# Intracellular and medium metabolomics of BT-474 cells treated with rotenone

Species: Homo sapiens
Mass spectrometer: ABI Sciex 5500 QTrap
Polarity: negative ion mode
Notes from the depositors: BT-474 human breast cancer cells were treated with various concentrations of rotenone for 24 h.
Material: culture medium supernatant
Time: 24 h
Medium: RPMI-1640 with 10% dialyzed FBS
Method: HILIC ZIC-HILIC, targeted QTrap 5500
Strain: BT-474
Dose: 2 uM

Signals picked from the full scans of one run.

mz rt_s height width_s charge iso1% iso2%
227.202 80 8.1e3 15 - - -
255.230 81 2.5e5 14 - - -
253.217 81 2.3e4 20 - - -
269.249 81 1.2e4 16 - - -
93.035 87 3.8e3 8 - - -
93.035 105 2.2e6 5 - - -
195.045 105 1.4e6 5 - - -
78.960 121 3.1e2 8 - - -
87.009 145 6.5e2 5 - - -
93.035 147 2.1e5 13 - - -
195.045 148 1.3e5 13 - - -
88.052 160 1.6e5 8 - - -
78.960 162 3.1e2 8 - - -
88.052 197 4.2e4 16 - - -
71.014 198 1.4e6 13 - - -
87.009 198 8.8e5 13 - - -
73.030 198 1.5e5 16 - - -
147.045 228 1.1e6 11 - - -
78.960 230 3.7e2 4 - - -
78.960 235 6.2e2 6 - - -
78.960 248 4.9e2 6 - - -
87.009 250 1.5e3 7 - - -
78.960 252 5.6e2 10 - - -
44.998 256 7.8e5 120 - - -
78.960 262 4.9e2 4 - - -
408.011 280 8.0e2 4 - - -
408.011 283 4.0e2 3 - - -
78.960 284 9.8e2 3 - - -
78.960 286 9.2e2 3 - - -
78.960 290 6.8e2 4 - - -
78.960 293 8.0e2 5 - - -
87.009 301 3.3e4 7 - - -
78.960 302 6.6e2 3 - - -
88.040 315 1.3e4 62 - - -
78.960 316 5.9e2 9 - - -
78.960 321 4.0e2 6 - - -
78.960 328 7.2e2 4 - - -
78.960 331 4.0e2 4 - - -
408.011 344 3.0e2 8 - - -
99.009 356 2.2e3 13 - - -
102.056 357 3.6e3 4 - - -
78.960 358 5.1e2 9 - - -
88.040 372 4.5e4 3 - - -
120.012 372 2.2e4 15 - - -
88.040 378 2.9e5 7 - - -
78.960 378 4.1e2 15 - - -
88.040 381 4.2e5 5 - - -
128.035 383 2.7e6 9 - - -
88.040 383 4.0e5 4 - - -
102.056 384 7.1e6 9 - - -
79.957 388 9.3e5 8 - - -
78.960 394 4.1e2 7 - - -
99.009 396 2.0e3 6 - - -
88.040 397 4.4e6 9 - - -
115.004 397 1.0e6 8 - - -
88.040 401 2.8e6 10 - - -
115.004 401 8.0e5 3 - - -
71.014 401 1.1e5 8 - - -
87.009 401 4.8e3 16 - - -
115.004 406 1.6e5 3 - - -
78.960 406 5.0e2 7 - - -
73.033 414 5.3e4 10 - - -
99.009 415 8.9e3 10 - - -
74.007 434 1.1e6 10 - - -
120.012 435 3.5e6 10 - - -
115.004 440 6.1e4 4 - - -
78.960 446 1.0e3 5 - - -
115.004 449 6.3e5 11 - - -
71.014 449 2.2e5 12 - - -
78.960 450 1.4e3 8 - - -
78.960 471 1.7e3 8 - - -
111.009 495 3.3e4 52 - - -
99.009 496 2.0e3 14 - - -
173.009 499 4.1e3 41 - - -
71.014 503 6.2e4 30 - - -
111.009 520 3.6e4 51 - - -
78.960 522 9.6e2 7 - - -
78.960 540 1.3e3 3 - - -
173.009 551 3.9e3 256 - - -
131.083 772 4.5e6 18 - - -
156.078 772 3.0e5 17 - - -
